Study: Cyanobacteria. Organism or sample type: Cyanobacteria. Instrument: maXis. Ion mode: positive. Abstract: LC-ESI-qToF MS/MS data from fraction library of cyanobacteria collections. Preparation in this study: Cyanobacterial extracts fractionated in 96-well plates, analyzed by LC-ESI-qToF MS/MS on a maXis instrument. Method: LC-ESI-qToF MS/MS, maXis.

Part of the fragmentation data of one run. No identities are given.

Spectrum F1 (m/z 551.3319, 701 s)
STRONG, 50-100% | 481.2580
MEDIUM, 10-50% | 128.9577	158.9646	197.0632	199.0913	199.1138	265.9544	324.3800	329.0822	352.3685	441.3105	482.2706	484.3241	503.2292	507.5535	522.5697	548.5850	549.3351

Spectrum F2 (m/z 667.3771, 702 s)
STRONG, 50-100% | 226.9507
MEDIUM, 10-50% | 158.9621	283.2654	311.2970	362.9248	430.9141	663.4390	665.4398	665.5017
WEAK, 0-10% | 199.1981	301.1344	315.0981	363.9347	522.5910	635.8960	640.8142	664.4852	664.9349

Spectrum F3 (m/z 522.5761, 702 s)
STRONG, 50-100% | 270.3144	520.5765
MEDIUM, 10-50% | 226.9547	242.7352	268.3011	271.2725	271.3158	299.3127	305.1675	325.0606	387.2308	437.1921	455.3061	490.3205	519.5608	520.2618	520.3143	520.3521

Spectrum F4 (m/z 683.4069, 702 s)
STRONG, 50-100% | 226.9530	494.5686	566.8770	614.3490	681.4567
MEDIUM, 10-50% | 122.0919	148.1117	252.8834	258.1392	310.8999	391.2047	430.9204	476.1967	551.3258	663.5174	680.3760	680.4545	681.5294

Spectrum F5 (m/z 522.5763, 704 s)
STRONG, 50-100% | 270.3139	271.3212	320.8617	520.5886
MEDIUM, 10-50% | 184.8842	226.9478	257.3014	264.2827	270.2759	316.1610	317.8940	358.4341	388.8440	421.7075	436.4985	455.2952	503.3076	517.9396

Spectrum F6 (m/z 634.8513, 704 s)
STRONG, 50-100% | 158.9631	226.9504	362.9240	430.9105
MEDIUM, 10-50% | 160.9702	169.1241	176.8092	201.0752	262.1772	296.9921	299.9735	363.9417	422.3085	431.9107	498.8932	569.3102	570.3184	632.1691

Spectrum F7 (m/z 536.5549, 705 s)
STRONG, 50-100% | 129.9839	226.9485	265.9625	284.2952
MEDIUM, 10-50% | 158.9623	196.1023	200.9596	301.1814	310.9099	387.1243	401.9330	402.9409	458.9450	469.3260	502.8672	533.5670	534.3052	534.5707

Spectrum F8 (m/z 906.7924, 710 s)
STRONG, 50-100% | 226.9503
MEDIUM, 10-50% | 158.9655	265.9711	362.9244	430.9137	463.1609	494.5661	498.9082	499.8995	566.8853	567.9035	605.9039	607.9057	634.8693	702.8745	770.8517	903.5566	904.5859

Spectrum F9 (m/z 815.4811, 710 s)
STRONG, 50-100% | 226.9525	362.9230	498.9032	540.8971
MEDIUM, 10-50% | 165.0116	200.9485	214.0817	218.9168	281.9312	309.0284	335.9553	337.1347	364.9188	411.2649	432.9239	543.9334	745.6748	813.4436

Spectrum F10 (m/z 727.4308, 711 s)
STRONG, 50-100% | 685.4343	725.4335
MEDIUM, 10-50% | 158.9585	202.9965	215.1401	265.9609	311.2878	320.8646	344.9196	377.0906	406.9652	430.9093	456.3203	494.5823	657.1489	686.4406	687.4202	723.4660

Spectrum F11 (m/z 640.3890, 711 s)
STRONG, 50-100% | 122.0975	164.1094	216.9276	226.9511	312.2874	375.2014	407.0897	478.3400	569.3141	582.3472	638.4088
MEDIUM, 10-50% | 128.0390	207.1694	227.1203	354.9912	521.5795	621.6913	637.4180

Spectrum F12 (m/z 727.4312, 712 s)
STRONG, 50-100% | 685.4330	686.4360
MEDIUM, 10-50% | 174.9432	198.9716	226.9506	252.8756	294.2478	307.2010	324.3142	422.8885	430.9068	524.8287	570.8289	592.8179	678.8726	687.4347	689.8749	724.5063
